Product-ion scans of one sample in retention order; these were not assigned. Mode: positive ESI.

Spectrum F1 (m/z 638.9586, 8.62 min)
1. [337.1026]=100
2. [325.1993]=95
3. [389.2526]=63
4. [233.1729]=61
5. [117.0916]=55
6. [505.3339]=50
7. [621.4201]=43
8. [447.2953]=41
9. [175.1323]=36
10. [303.1395]=35
11. [637.3994]=32
12. [313.1939]=28
13. [635.4111]=27
14. [186.1239]=25
15. [563.3704]=24
16. [635.4914]=24
17. [157.1044]=23
18. [636.4675]=23

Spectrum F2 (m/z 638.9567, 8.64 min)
1. [325.1976]=100
2. [117.0908]=96
3. [175.1329]=63
4. [447.2882]=50
5. [621.4127]=49
6. [505.3381]=47
7. [255.1582]=47
8. [337.1024]=44
9. [563.3738]=38
10. [635.4448]=38
11. [389.2484]=37
12. [506.3412]=36
13. [637.3599]=32
14. [637.4336]=31
15. [233.1725]=27
16. [186.1220]=27
17. [326.2006]=27
18. [305.1566]=26

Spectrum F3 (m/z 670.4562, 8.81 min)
1. [670.4559]=100
2. [117.0912]=4
3. [175.1322]=3
4. [447.2924]=3
5. [667.5134]=3
6. [365.1331]=2
7. [505.3388]=2
8. [563.3731]=2
9. [186.1242]=1
10. [389.2466]=1
11. [331.2102]=1
12. [291.2126]=1
13. [280.2666]=1
14. [157.1032]=1
15. [313.1972]=1
16. [667.4593]=1
17. [233.1769]=1
18. [621.4174]=1

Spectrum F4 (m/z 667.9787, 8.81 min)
1. [175.1329]=100
2. [117.0926]=92
3. [563.3771]=74
4. [313.1936]=71
5. [389.2492]=69
6. [447.2930]=67
7. [233.1751]=62
8. [505.3364]=62
9. [665.4296]=54
10. [621.4172]=52
11. [665.4953]=43
12. [337.1008]=41
13. [650.6148]=40
14. [365.1382]=35
15. [157.1021]=35
16. [622.4194]=35
17. [664.4661]=34
18. [390.2552]=33

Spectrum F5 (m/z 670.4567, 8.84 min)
1. [670.4564]=100
2. [447.2942]=3
3. [117.0911]=3
4. [389.2501]=2
5. [563.3757]=2
6. [175.1327]=2
7. [505.3346]=2
8. [233.1730]=2
9. [667.5112]=1
10. [157.1034]=1
11. [407.2010]=1
12. [331.2069]=1
13. [621.4150]=1
14. [186.1248]=1
15. [448.2983]=1
16. [313.1942]=1
17. [667.4584]=1
18. [99.0814]=1

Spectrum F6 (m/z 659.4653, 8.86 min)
1. [117.0912]=100
2. [389.2507]=75
3. [175.1323]=67
4. [447.2925]=60
5. [505.3370]=55
6. [563.3771]=47
7. [233.1725]=44
8. [115.0759]=37
9. [621.4227]=35
10. [157.1033]=26
11. [99.0804]=25
12. [313.1965]=24
13. [108.0867]=24
14. [331.2083]=24
15. [503.3219]=18
16. [657.4880]=16
17. [157.1217]=16
18. [371.2383]=16

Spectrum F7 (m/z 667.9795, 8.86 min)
1. [389.2481]=100
2. [175.1315]=92
3. [447.2921]=72
4. [563.3740]=63
5. [117.0904]=60
6. [505.3322]=60
7. [233.1780]=42
8. [337.1088]=41
9. [407.2073]=40
10. [365.1333]=39
11. [621.4169]=39
12. [157.1035]=38
13. [115.0747]=37
14. [665.4901]=32
15. [622.4266]=31
16. [650.6036]=30
17. [665.4551]=28
18. [186.1251]=25

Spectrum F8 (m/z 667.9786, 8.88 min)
1. [117.0919]=100
2. [115.0759]=63
3. [389.2476]=61
4. [447.2929]=55
5. [233.1748]=53
6. [505.3298]=53
7. [665.4510]=53
8. [665.5026]=51
9. [175.1326]=50
10. [186.1238]=47
11. [621.4163]=45
12. [365.1316]=44
13. [563.3735]=41
14. [157.1219]=35
15. [666.4683]=34
16. [387.2277]=30
17. [622.4171]=30
18. [215.0180]=29

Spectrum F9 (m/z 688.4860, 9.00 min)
1. [117.0908]=100
2. [175.1319]=63
3. [389.2496]=50
4. [447.2908]=44
5. [233.1737]=37
6. [505.3373]=35
7. [563.3793]=29
8. [686.4508]=22
9. [371.2397]=21
10. [157.1216]=18
11. [621.4125]=17
12. [679.4558]=17
13. [313.1961]=16
14. [186.1229]=15
15. [157.1041]=14
16. [564.3813]=12
17. [429.2787]=12
18. [680.4630]=12

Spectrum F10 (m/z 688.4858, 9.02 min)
1. [117.0915]=100
2. [389.2490]=65
3. [505.3347]=63
4. [175.1318]=62
5. [447.2916]=61
6. [563.3776]=52
7. [621.4176]=44
8. [233.1730]=38
9. [313.1972]=36
10. [679.4586]=33
11. [157.1218]=28
12. [331.2082]=28
13. [448.2979]=27
14. [186.1241]=23
15. [115.0756]=23
16. [371.2427]=23
17. [99.0809]=19
18. [564.3762]=16

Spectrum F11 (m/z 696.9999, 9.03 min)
1. [117.0909]=100
2. [447.2919]=93
3. [175.1327]=78
4. [389.2491]=69
5. [505.3346]=66
6. [693.4507]=47
7. [563.3750]=47
8. [679.4630]=45
9. [157.1035]=41
10. [186.1235]=38
11. [621.4224]=37
12. [233.1743]=36
13. [157.1187]=34
14. [695.4675]=33
15. [448.2941]=32
16. [313.1987]=31
17. [99.0814]=27
18. [390.2525]=25

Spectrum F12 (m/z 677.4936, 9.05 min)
1. [365.1344]=100
2. [337.1029]=45
3. [366.1377]=14
4. [117.0908]=8
5. [338.1068]=7
6. [108.0869]=7
7. [175.1315]=5

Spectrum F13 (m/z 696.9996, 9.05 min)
1. [117.0908]=100
2. [447.2898]=89
3. [693.4563]=84
4. [175.1328]=80
5. [505.3333]=78
6. [389.2502]=75
7. [563.3743]=70
8. [679.4600]=52
9. [694.4587]=48
10. [186.1241]=44
11. [621.4199]=42
12. [233.1724]=36
13. [115.0752]=35
14. [331.2049]=35
15. [157.1205]=34
16. [157.1013]=32
17. [313.1963]=32
18. [695.4594]=30

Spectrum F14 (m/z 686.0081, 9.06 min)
1. [117.0909]=100
2. [447.2922]=81
3. [175.1321]=79
4. [389.2503]=74
5. [505.3318]=68
6. [621.4121]=60
7. [679.4558]=44
8. [563.3732]=43
9. [331.2071]=40
10. [115.0753]=39
11. [233.1718]=33
12. [313.1949]=30
13. [99.0807]=26
14. [255.1557]=25
15. [157.1225]=23
16. [157.1025]=20
17. [448.2927]=19
18. [108.0856]=18

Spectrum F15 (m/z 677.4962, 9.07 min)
1. [365.1345]=100
2. [337.1033]=51
3. [366.1372]=17
4. [338.1080]=10
5. [117.0909]=6
6. [108.0871]=4
7. [175.1324]=4

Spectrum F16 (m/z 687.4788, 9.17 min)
1. [684.4551]=100
2. [684.9545]=66
3. [115.0751]=28
4. [685.4569]=25
5. [685.9596]=13
6. [117.0903]=10
7. [445.2748]=9
8. [387.2315]=6
9. [563.3826]=5
10. [99.0815]=5
11. [311.1854]=5
12. [677.4402]=5
13. [447.2917]=5
14. [661.4518]=5
15. [503.3138]=4
16. [547.4915]=4
17. [157.1197]=4
18. [156.0921]=4

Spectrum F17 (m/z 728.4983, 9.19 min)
1. [728.4982]=100
2. [725.4904]=15
3. [725.8325]=15
4. [726.1686]=12
5. [724.9669]=7
6. [726.5028]=6
7. [117.0911]=5
8. [447.2950]=4
9. [389.2493]=4
10. [175.1335]=4
11. [184.0725]=3
12. [679.4651]=3
13. [563.3765]=3
14. [157.1026]=2
15. [186.1234]=2
16. [233.1742]=2
17. [505.3326]=2
18. [331.2055]=2

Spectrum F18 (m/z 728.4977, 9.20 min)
1. [728.4978]=100
2. [725.8350]=12
3. [725.4946]=12
4. [726.1667]=8
5. [117.0909]=5
6. [726.5002]=5
7. [724.9678]=4
8. [447.2932]=4
9. [389.2510]=3
10. [186.1238]=3
11. [505.3305]=3
12. [563.3747]=3
13. [175.1317]=3
14. [621.4141]=3
15. [679.4596]=3
16. [726.8348]=2
17. [184.0719]=2
18. [157.1019]=2

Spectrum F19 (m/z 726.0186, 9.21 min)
1. [724.4661]=100
2. [447.2915]=71
3. [117.0904]=66
4. [175.1325]=66
5. [389.2508]=65
6. [186.1235]=54
7. [505.3365]=54
8. [679.4592]=43
9. [563.3787]=41
10. [621.4153]=39
11. [157.1031]=36
12. [233.1727]=35
13. [723.3897]=31
14. [361.2723]=30
15. [331.2099]=26
16. [724.4005]=23
17. [157.1206]=22
18. [313.1938]=21

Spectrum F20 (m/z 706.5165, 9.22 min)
1. [365.1344]=100
2. [184.0719]=46
3. [117.0915]=28
4. [175.1323]=25
5. [108.0862]=19
6. [366.1385]=16
7. [157.1217]=16
8. [87.0450]=16
9. [702.9574]=14
10. [115.0749]=11
11. [233.1726]=10
12. [703.4618]=10
13. [137.1056]=9
14. [99.0813]=8
15. [703.5305]=6

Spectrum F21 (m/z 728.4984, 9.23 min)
1. [728.4976]=100
2. [725.8315]=7
3. [725.4941]=6
4. [726.1664]=5
5. [447.2926]=4
6. [117.0906]=4
7. [505.3350]=3
8. [175.1320]=3
9. [563.3730]=3
10. [389.2498]=3
11. [726.4967]=3
12. [621.4185]=2
13. [233.1748]=2
14. [679.4594]=2
15. [186.1227]=2
16. [157.1032]=2
17. [313.1995]=2
18. [331.2073]=2

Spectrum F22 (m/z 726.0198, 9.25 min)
1. [117.0902]=100
2. [505.3321]=91
3. [447.2916]=85
4. [175.1317]=81
5. [621.4188]=70
6. [389.2511]=70
7. [563.3762]=66
8. [233.1758]=63
9. [186.1229]=58
10. [679.4565]=53
11. [724.4644]=48
12. [723.3900]=41
13. [157.1030]=36
14. [313.1993]=33
15. [361.2701]=32
16. [157.1222]=31
17. [448.2945]=30
18. [724.3928]=26

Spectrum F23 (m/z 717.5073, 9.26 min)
1. [117.0909]=100
2. [175.1319]=81
3. [447.2927]=81
4. [505.3333]=81
5. [389.2496]=80
6. [563.3749]=61
7. [621.4185]=56
8. [115.0754]=53
9. [679.4597]=48
10. [233.1740]=37
11. [331.2083]=34
12. [157.1038]=33
13. [186.1239]=29
14. [157.1197]=27
15. [313.1964]=26
16. [184.0725]=23
17. [680.4663]=23
18. [506.3386]=23

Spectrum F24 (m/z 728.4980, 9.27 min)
1. [728.4982]=100
2. [725.8333]=8
3. [725.4954]=7
4. [726.1685]=6
5. [447.2921]=4
6. [726.4983]=4
7. [505.3343]=3
8. [389.2495]=3
9. [563.3790]=3
10. [117.0907]=3
11. [337.1022]=2
12. [175.1327]=2
13. [621.4155]=2
14. [679.4562]=2
15. [186.1238]=2
16. [564.3795]=1
17. [233.1734]=1
18. [99.0816]=1

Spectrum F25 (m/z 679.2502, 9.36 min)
1. [365.1349]=100
2. [337.1031]=47
3. [366.1385]=23
4. [338.1084]=11

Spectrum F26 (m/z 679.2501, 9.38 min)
1. [365.1345]=100
2. [337.1037]=46
3. [366.1385]=21
4. [338.1056]=9

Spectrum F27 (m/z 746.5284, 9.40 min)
1. [184.0729]=100
2. [117.0910]=54
3. [447.2908]=40
4. [175.1333]=37
5. [505.3336]=33
6. [389.2509]=32
7. [563.3760]=27
8. [621.4161]=25
9. [233.1731]=24
10. [679.4663]=23
11. [313.1966]=21
12. [737.5009]=17
13. [448.2930]=15
14. [157.1213]=14
15. [603.5329]=12
16. [564.3788]=12
17. [186.1229]=11
18. [331.2108]=11

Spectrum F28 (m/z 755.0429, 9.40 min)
1. [184.0726]=100
2. [447.2922]=69
3. [117.0905]=59
4. [505.3321]=50
5. [389.2508]=49
6. [175.1311]=46
7. [621.4186]=43
8. [563.3761]=42
9. [233.1737]=37
10. [679.4583]=36
11. [737.4987]=32
12. [157.1027]=28
13. [186.1237]=25
14. [157.1237]=22
15. [331.2050]=20
16. [738.5026]=18
17. [564.3752]=17
18. [680.4632]=16

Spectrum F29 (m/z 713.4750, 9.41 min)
1. [713.4739]=100
2. [108.0859]=18
3. [117.0915]=18
4. [505.3333]=15
5. [447.2913]=13
6. [115.0761]=11
7. [87.0455]=10
8. [157.1207]=10
9. [175.1324]=10
10. [621.4205]=8
11. [563.3727]=7
12. [389.2489]=7
13. [166.1273]=7
14. [233.1705]=6
15. [679.4565]=6
16. [262.2508]=5
17. [137.1047]=5
18. [417.2460]=5

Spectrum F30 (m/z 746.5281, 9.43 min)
1. [184.0721]=100
2. [447.2907]=100
3. [175.1326]=95
4. [117.0908]=86
5. [505.3326]=78
6. [389.2491]=74
7. [563.3780]=59
8. [621.4175]=56
9. [737.4979]=47
10. [233.1736]=44
11. [157.1219]=43
12. [679.4601]=43
13. [157.1037]=39
14. [115.0750]=39
15. [313.1993]=35
16. [186.1235]=35
17. [331.2086]=27
18. [99.0813]=25

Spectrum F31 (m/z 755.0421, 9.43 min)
1. [505.3332]=100
2. [117.0912]=96
3. [447.2915]=95
4. [184.0730]=83
5. [389.2486]=83
6. [175.1328]=80
7. [563.3747]=75
8. [621.4215]=69
9. [186.1236]=59
10. [157.1047]=39
11. [679.4574]=38
12. [233.1738]=36
13. [331.2069]=32
14. [215.1448]=32
15. [737.5021]=31
16. [680.4567]=27
17. [564.3781]=25
18. [115.0763]=24

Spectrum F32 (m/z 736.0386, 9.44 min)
1. [117.0908]=100
2. [108.0858]=79
3. [175.1326]=76
4. [87.0454]=57
5. [157.1218]=49
6. [99.0807]=45
7. [233.1737]=43
8. [137.1058]=35
9. [115.0750]=34
10. [184.0718]=18
11. [291.2151]=14
12. [734.4957]=11
13. [166.1287]=10
14. [425.3196]=10
15. [176.1327]=10
16. [367.2613]=10
17. [733.4972]=10
18. [101.0941]=8

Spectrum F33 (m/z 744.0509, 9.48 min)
1. [184.0727]=100
2. [117.0906]=93
3. [447.2913]=84
4. [115.0748]=81
5. [389.2500]=75
6. [175.1326]=73
7. [505.3339]=72
8. [563.3751]=58
9. [621.4170]=56
10. [679.4614]=48
11. [233.1733]=42
12. [313.1974]=41
13. [737.5008]=39
14. [445.2767]=34
15. [157.1050]=33
16. [742.4981]=31
17. [331.2101]=30
18. [387.2349]=30

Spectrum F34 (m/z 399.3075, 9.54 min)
1. [399.3081]=100
2. [115.9637]=11
3. [116.9709]=8
4. [396.4457]=6
5. [151.9799]=5
6. [95.0821]=4
7. [397.4605]=4

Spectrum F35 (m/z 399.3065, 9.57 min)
1. [399.3071]=100
2. [115.9638]=12
3. [396.4525]=10
4. [147.1161]=5
5. [133.9731]=4
6. [247.9293]=4
7. [379.3204]=3

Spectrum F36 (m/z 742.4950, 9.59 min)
1. [742.4951]=100
2. [184.0726]=26
3. [87.0449]=6
4. [601.5181]=5
5. [447.2913]=5
6. [115.0736]=5
7. [175.1316]=4
8. [679.4531]=4
9. [117.0913]=4
10. [719.5038]=3
11. [603.5359]=3
12. [621.4133]=3
13. [505.3427]=3
14. [737.5057]=3
15. [233.1737]=2
16. [445.2742]=2
17. [740.5562]=2
18. [185.0760]=2

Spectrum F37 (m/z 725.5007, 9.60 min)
1. [725.4985]=100
2. [409.2670]=10
3. [621.4173]=9
4. [525.3559]=9
5. [447.2897]=9
6. [389.2512]=8
7. [361.2704]=8
8. [467.3041]=8
9. [117.0920]=8
10. [175.1306]=7
11. [364.2592]=7
12. [679.4547]=7
13. [409.7694]=7
14. [380.2463]=6
15. [496.3302]=6
16. [505.3309]=6
17. [438.2858]=5
18. [563.3751]=5

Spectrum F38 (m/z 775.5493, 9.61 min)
1. [117.0906]=100
2. [447.2915]=94
3. [175.1322]=86
4. [505.3351]=86
5. [389.2492]=79
6. [563.3752]=71
7. [621.4169]=65
8. [233.1740]=53
9. [157.1215]=48
10. [679.4603]=45
11. [184.0720]=41
12. [737.4971]=39
13. [313.1964]=35
14. [186.1230]=32
15. [115.0755]=32
16. [157.1034]=30
17. [331.2075]=28
18. [291.2156]=25

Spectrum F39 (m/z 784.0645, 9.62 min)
1. [184.0726]=100
2. [117.0909]=53
3. [505.3328]=48
4. [447.2920]=47
5. [563.3734]=46
6. [175.1315]=42
7. [389.2482]=42
8. [679.4580]=36
9. [621.4183]=34
10. [186.1228]=31
11. [157.1221]=30
12. [233.1732]=27
13. [157.1036]=21
14. [737.4991]=20
15. [215.1454]=18
16. [564.3763]=16
17. [99.0806]=15
18. [115.0767]=14

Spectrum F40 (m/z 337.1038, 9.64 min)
1. [337.1039]=100
2. [335.1824]=5

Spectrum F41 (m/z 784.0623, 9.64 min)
1. [184.0723]=100
2. [447.2913]=60
3. [505.3333]=60
4. [117.0913]=55
5. [175.1322]=52
6. [621.4178]=50
7. [389.2507]=47
8. [563.3767]=42
9. [679.4592]=39
10. [186.1234]=38
11. [233.1739]=33
12. [737.5016]=30
13. [157.1208]=28
14. [115.0752]=22
15. [215.1437]=21
16. [157.1053]=18
17. [564.3801]=18
18. [622.4178]=16

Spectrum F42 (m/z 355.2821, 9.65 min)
1. [355.2806]=100
2. [354.4093]=46
3. [355.4115]=18
4. [354.3711]=8
5. [355.1906]=6

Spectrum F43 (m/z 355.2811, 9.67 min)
1. [355.2794]=100
2. [105.0373]=7
3. [115.9650]=5

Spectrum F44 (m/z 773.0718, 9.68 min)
1. [117.0908]=100
2. [175.1321]=90
3. [447.2916]=86
4. [505.3341]=83
5. [115.0754]=82
6. [389.2486]=81
7. [563.3736]=66
8. [679.4596]=65
9. [621.4177]=60
10. [771.5170]=53
11. [233.1736]=51
12. [157.1211]=43
13. [157.1046]=42
14. [737.5004]=41
15. [186.1231]=39
16. [99.0803]=34
17. [331.2068]=30
18. [184.0734]=28

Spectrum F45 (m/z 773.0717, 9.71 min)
1. [771.5165]=100
2. [117.0908]=41
3. [115.0753]=41
4. [175.1317]=36
5. [447.2910]=35
6. [505.3323]=32
7. [184.0718]=27
8. [389.2527]=23
9. [563.3751]=22
10. [233.1739]=21
11. [679.4611]=21
12. [621.4183]=18
13. [737.4943]=15
14. [99.0810]=15
15. [387.2345]=14
16. [503.3152]=14
17. [331.2103]=13
18. [622.4248]=11

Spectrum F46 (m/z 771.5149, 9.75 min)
1. [771.5156]=100
2. [184.0722]=17
3. [117.0914]=9
4. [115.0752]=8
5. [389.2514]=6
6. [87.0445]=6
7. [447.2909]=5
8. [505.3329]=5
9. [99.0809]=4
10. [563.3727]=4
11. [679.4622]=4
12. [561.3555]=3
13. [233.1709]=3
14. [445.2733]=3
15. [229.1378]=3
16. [157.1190]=3
17. [331.2078]=3
18. [680.4653]=3

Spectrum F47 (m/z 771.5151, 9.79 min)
1. [771.5190]=100
2. [184.0738]=17
3. [337.1031]=7
4. [505.3320]=4
5. [115.0747]=4
6. [679.4567]=4
7. [117.0913]=4
8. [475.2853]=3
9. [87.0439]=3
10. [621.4053]=3
11. [563.3748]=3
12. [417.2427]=3
13. [200.1193]=2
14. [447.2863]=2
15. [387.2307]=2
16. [749.0138]=2
17. [99.0799]=2
18. [561.3555]=2

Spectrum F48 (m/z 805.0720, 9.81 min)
1. [447.2914]=100
2. [117.0906]=85
3. [175.1320]=77
4. [389.2507]=73
5. [505.3320]=66
6. [621.4203]=58
7. [679.4589]=54
8. [803.2225]=53
9. [563.3779]=52
10. [802.8857]=52
11. [737.4968]=48
12. [233.1737]=38
13. [803.5591]=37
14. [115.0755]=37
15. [186.1243]=36
16. [157.1207]=32
17. [795.5400]=30
18. [99.0807]=27

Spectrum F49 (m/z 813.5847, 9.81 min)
1. [447.2904]=100
2. [505.3351]=96
3. [389.2516]=84
4. [621.4188]=79
5. [563.3773]=79
6. [117.0905]=75
7. [679.4606]=74
8. [175.1319]=68
9. [737.5010]=57
10. [157.1032]=50
11. [233.1737]=46
12. [795.5439]=37
13. [215.1427]=36
14. [115.0764]=35
15. [186.1229]=34
16. [331.2065]=31
17. [622.4215]=29
18. [680.4637]=26

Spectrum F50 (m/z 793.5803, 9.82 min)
1. [117.0915]=100
2. [175.1319]=85
3. [108.0862]=70
4. [137.1062]=49
5. [233.1747]=45
6. [157.1215]=41
7. [99.0809]=37
8. [115.0760]=36
9. [166.1267]=25
10. [87.0456]=23
11. [367.2665]=17
12. [184.0719]=16
13. [291.2165]=13
14. [425.3082]=13
15. [309.2275]=13
16. [176.1365]=12
17. [447.3010]=8
18. [467.3168]=8

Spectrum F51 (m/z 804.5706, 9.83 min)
1. [117.0909]=100
2. [175.1325]=97
3. [447.2925]=82
4. [389.2491]=70
5. [679.4576]=67
6. [563.3758]=67
7. [505.3358]=66
8. [233.1739]=56
9. [621.4169]=53
10. [115.0755]=49
11. [737.5002]=39
12. [157.1207]=31
13. [331.2087]=31
14. [157.1030]=30
15. [99.0813]=30
16. [186.1239]=30
17. [802.8870]=27
18. [622.4183]=26

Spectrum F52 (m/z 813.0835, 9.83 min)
1. [447.2929]=100
2. [621.4170]=96
3. [117.0914]=88
4. [505.3328]=87
5. [389.2495]=81
6. [175.1321]=67
7. [233.1739]=65
8. [563.3739]=64
9. [679.4579]=59
10. [737.5013]=54
11. [186.1228]=50
12. [795.5446]=44
13. [157.1214]=40
14. [215.1455]=36
15. [115.0756]=34
16. [738.5004]=31
17. [157.1027]=31
18. [622.4223]=28

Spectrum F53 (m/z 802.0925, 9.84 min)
1. [117.0906]=100
2. [447.2923]=77
3. [505.3354]=77
4. [563.3754]=69
5. [389.2488]=65
6. [175.1331]=64
7. [621.4205]=59
8. [679.4594]=49
9. [115.0760]=48
10. [157.1217]=43
11. [233.1748]=43
12. [737.5012]=42
13. [795.5412]=38
14. [157.1040]=34
15. [99.0801]=32
16. [186.1241]=31
17. [313.1981]=28
18. [331.2081]=27

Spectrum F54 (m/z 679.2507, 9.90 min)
1. [365.1353]=100
2. [337.1033]=45
3. [366.1389]=21
4. [338.1073]=10

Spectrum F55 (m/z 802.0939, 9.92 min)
1. [800.5378]=100
2. [117.0907]=33
3. [389.2493]=28
4. [175.1325]=28
5. [447.2917]=28
6. [505.3317]=23
7. [115.0750]=22
8. [737.4996]=21
9. [621.4167]=20
10. [563.3734]=19
11. [157.1209]=18
12. [679.4591]=15
13. [186.1231]=15
14. [795.5436]=14
15. [157.1024]=14
16. [233.1736]=12
17. [313.1982]=11
18. [445.2771]=9

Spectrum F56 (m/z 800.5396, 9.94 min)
1. [800.5384]=100
2. [563.3719]=15
3. [447.2885]=14
4. [115.0733]=13
5. [117.0900]=13
6. [389.2492]=12
7. [175.1314]=12
8. [505.3352]=12
9. [621.4131]=10
10. [233.1731]=9
11. [679.4631]=9
12. [157.1200]=8
13. [157.1037]=7
14. [87.0453]=6
15. [737.5005]=6
16. [738.5040]=6
17. [795.5438]=6
18. [99.0815]=5

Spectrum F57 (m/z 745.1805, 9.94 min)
1. [745.1771]=100
2. [184.0751]=18
3. [621.4221]=14
4. [467.3135]=13
5. [389.2491]=12
6. [496.3313]=11
7. [737.4989]=11
8. [505.3307]=10
9. [351.2231]=10
10. [563.3805]=10
11. [447.2862]=9
12. [380.2494]=8
13. [175.1328]=8
14. [525.8514]=8
15. [409.2668]=8
16. [371.2379]=7
17. [679.4617]=7
18. [117.0936]=7

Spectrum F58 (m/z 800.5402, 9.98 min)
1. [800.5367]=100
2. [175.1333]=16
3. [115.0757]=12
4. [99.0798]=12
5. [117.0906]=11
6. [621.4161]=11
7. [447.2923]=11
8. [744.8480]=11
9. [87.0439]=10
10. [563.3691]=9
11. [679.4660]=9
12. [795.5469]=8
13. [186.1234]=7
14. [389.2437]=7
15. [233.1700]=7
16. [505.3267]=7
17. [200.1201]=7
18. [745.1763]=6

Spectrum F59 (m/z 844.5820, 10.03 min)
1. [844.5829]=100
2. [563.3753]=6
3. [505.3334]=6
4. [447.2916]=6
5. [621.4177]=5
6. [389.2519]=5
7. [679.4614]=4
8. [117.0908]=4
9. [737.4949]=4
10. [233.1753]=3
11. [157.1038]=3
12. [175.1332]=3
13. [795.5403]=3
14. [186.1239]=3
15. [331.2058]=2
16. [564.3786]=2
17. [115.0747]=2
18. [215.1454]=2

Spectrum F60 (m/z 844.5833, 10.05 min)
1. [844.5823]=100
2. [447.2927]=6
3. [505.3350]=6
4. [621.4174]=6
5. [117.0901]=5
6. [563.3755]=5
7. [679.4613]=4
8. [186.1239]=4
9. [737.5032]=4
10. [389.2502]=4
11. [175.1305]=3
12. [795.5433]=3
13. [157.1029]=3
14. [157.1216]=2
15. [215.1428]=2
16. [233.1718]=2
17. [115.0739]=2
18. [564.3828]=2

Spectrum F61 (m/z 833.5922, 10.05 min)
1. [117.0909]=100
2. [447.2904]=91
3. [175.1325]=87
4. [505.3329]=86
5. [621.4182]=84
6. [563.3758]=56
7. [233.1736]=51
8. [679.4592]=51
9. [115.0757]=51
10. [389.2500]=50
11. [157.1217]=50
12. [99.0813]=46
13. [157.1032]=45
14. [737.5016]=44
15. [186.1237]=33
16. [795.5432]=32
17. [331.2090]=30
18. [622.4223]=24

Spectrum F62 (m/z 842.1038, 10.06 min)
1. [505.3338]=100
2. [563.3774]=98
3. [175.1322]=91
4. [621.4153]=89
5. [389.2470]=86
6. [447.2917]=85
7. [117.0913]=80
8. [679.4586]=72
9. [737.4998]=63
10. [186.1233]=58
11. [233.1727]=50
12. [157.1207]=49
13. [157.1052]=45
14. [99.0815]=42
15. [622.4193]=42
16. [215.1446]=38
17. [795.5457]=37
18. [564.3795]=31

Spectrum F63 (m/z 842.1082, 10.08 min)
1. [447.2911]=100
2. [117.0909]=89
3. [175.1333]=85
4. [737.5009]=68
5. [563.3749]=68
6. [621.4212]=61
7. [505.3330]=58
8. [389.2499]=54
9. [186.1232]=54
10. [233.1755]=49
11. [679.4569]=48
12. [157.1035]=45
13. [157.1221]=43
14. [622.4217]=36
15. [795.5433]=30
16. [680.4650]=30
17. [448.2936]=27
18. [99.0822]=25

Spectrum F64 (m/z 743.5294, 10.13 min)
1. [496.3289]=100
2. [438.2912]=98
3. [525.3512]=72
4. [467.3080]=71
5. [389.2483]=62
6. [117.0905]=61
7. [409.2671]=59
8. [737.5104]=58
9. [447.2904]=54
10. [175.1315]=52
11. [505.3339]=50
12. [496.8341]=50
13. [563.3738]=48
14. [467.8104]=47
15. [233.1726]=46
16. [554.3713]=44
17. [380.2506]=43
18. [371.2405]=42

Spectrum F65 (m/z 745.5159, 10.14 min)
1. [745.5155]=100
2. [409.2675]=16
3. [117.0918]=15
4. [467.3044]=14
5. [496.3275]=12
6. [438.2844]=11
7. [380.2427]=11
8. [389.2465]=10
9. [525.8581]=10
10. [525.3509]=9
11. [233.1736]=9
12. [447.2943]=9
13. [737.4951]=8
14. [621.4266]=8
15. [679.4573]=7
16. [496.8347]=7
17. [409.7694]=7
18. [505.3316]=7

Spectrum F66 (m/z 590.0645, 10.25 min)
1. [590.0654]=100
2. [447.2887]=6
3. [174.0718]=6
4. [232.1133]=5
5. [203.0919]=5
6. [563.3752]=5
7. [307.1061]=4
8. [249.0642]=4
9. [505.3336]=4
10. [389.2488]=4
11. [438.2900]=3
12. [117.0926]=3
13. [247.0474]=3
14. [115.0749]=3
15. [380.2474]=3
16. [155.0774]=2
17. [365.1394]=2
18. [233.1144]=2

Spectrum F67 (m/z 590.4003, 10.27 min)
1. [590.4012]=100
2. [563.3743]=7
3. [389.2520]=7
4. [232.1114]=6
5. [209.0302]=5
6. [174.0734]=5
7. [447.2912]=4
8. [233.1096]=4
9. [203.0919]=4
10. [505.3275]=4
11. [117.0917]=4
12. [247.0488]=3
13. [331.2043]=3
14. [249.0608]=3
15. [204.0891]=3
16. [365.1476]=3
17. [307.1044]=3
18. [175.0706]=3

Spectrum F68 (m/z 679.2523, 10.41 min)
1. [365.1352]=100
2. [337.1042]=46
3. [366.1389]=18
4. [338.1089]=9

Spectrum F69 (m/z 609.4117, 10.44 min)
1. [609.4129]=100
2. [447.2940]=6
3. [505.3324]=6
4. [438.2887]=5
5. [389.2480]=5
6. [563.3788]=5
7. [203.0937]=5
8. [232.1135]=4
9. [155.0776]=4
10. [445.2783]=4
11. [174.0723]=3
12. [261.1342]=3
13. [249.0576]=3
14. [496.3233]=3
15. [371.2362]=3
16. [117.0918]=2
17. [380.2431]=2
18. [409.2640]=2

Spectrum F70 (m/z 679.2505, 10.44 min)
1. [365.1355]=100
2. [337.1035]=43
3. [366.1386]=21
4. [338.1078]=10
5. [367.1422]=4

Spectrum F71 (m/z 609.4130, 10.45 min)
1. [609.4138]=100
2. [447.2894]=8
3. [563.3723]=6
4. [203.0922]=5
5. [505.3336]=5
6. [249.0605]=5
7. [232.1125]=5
8. [389.2485]=4
9. [174.0720]=4
10. [438.2850]=4
11. [467.3120]=4
12. [117.0909]=4
13. [175.1326]=3
14. [409.2678]=3
15. [307.1026]=3
16. [467.8073]=3
17. [157.1041]=3
18. [481.2294]=3

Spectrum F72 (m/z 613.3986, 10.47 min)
1. [610.0812]=100
2. [610.4162]=57
3. [609.7486]=47
4. [610.7524]=19
5. [203.0920]=12
6. [249.0609]=11
7. [174.0708]=11
8. [563.3726]=9
9. [232.1137]=7
10. [175.0701]=7
11. [505.3299]=7
12. [365.1486]=7
13. [481.2300]=6
14. [307.1020]=6
15. [611.0848]=6
16. [209.0312]=6
17. [539.2722]=6
18. [207.0150]=6

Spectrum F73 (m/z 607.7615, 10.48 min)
1. [447.2907]=100
2. [389.2485]=98
3. [505.3329]=94
4. [174.0709]=94
5. [563.3762]=88
6. [232.1122]=80
7. [203.0913]=70
8. [409.2713]=69
9. [380.2427]=55
10. [117.0917]=54
11. [155.0783]=50
12. [175.0697]=49
13. [261.1337]=45
14. [467.3105]=44
15. [496.3286]=41
16. [175.1316]=40
17. [467.8138]=39
18. [438.2929]=37

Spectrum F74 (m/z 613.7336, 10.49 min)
1. [610.4172]=100
2. [610.0820]=58
3. [610.7479]=45
4. [249.0603]=41
5. [174.0716]=27
6. [203.0911]=23
7. [232.1141]=22
8. [505.3372]=20
9. [307.0995]=19
10. [209.0318]=19
11. [175.0695]=19
12. [447.2933]=18
13. [563.3764]=16
14. [365.1441]=15
15. [539.2681]=14
16. [423.1879]=14
17. [251.0581]=14
18. [211.0258]=14

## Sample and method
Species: Homo sapiens
Acquired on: maXis
Preparation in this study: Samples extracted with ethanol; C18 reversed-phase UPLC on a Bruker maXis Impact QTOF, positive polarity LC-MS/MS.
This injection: method: C18 RP-UPLC maXis Impact positive mode; clinical group: healthy late preterm infant; material: oral cavity swab
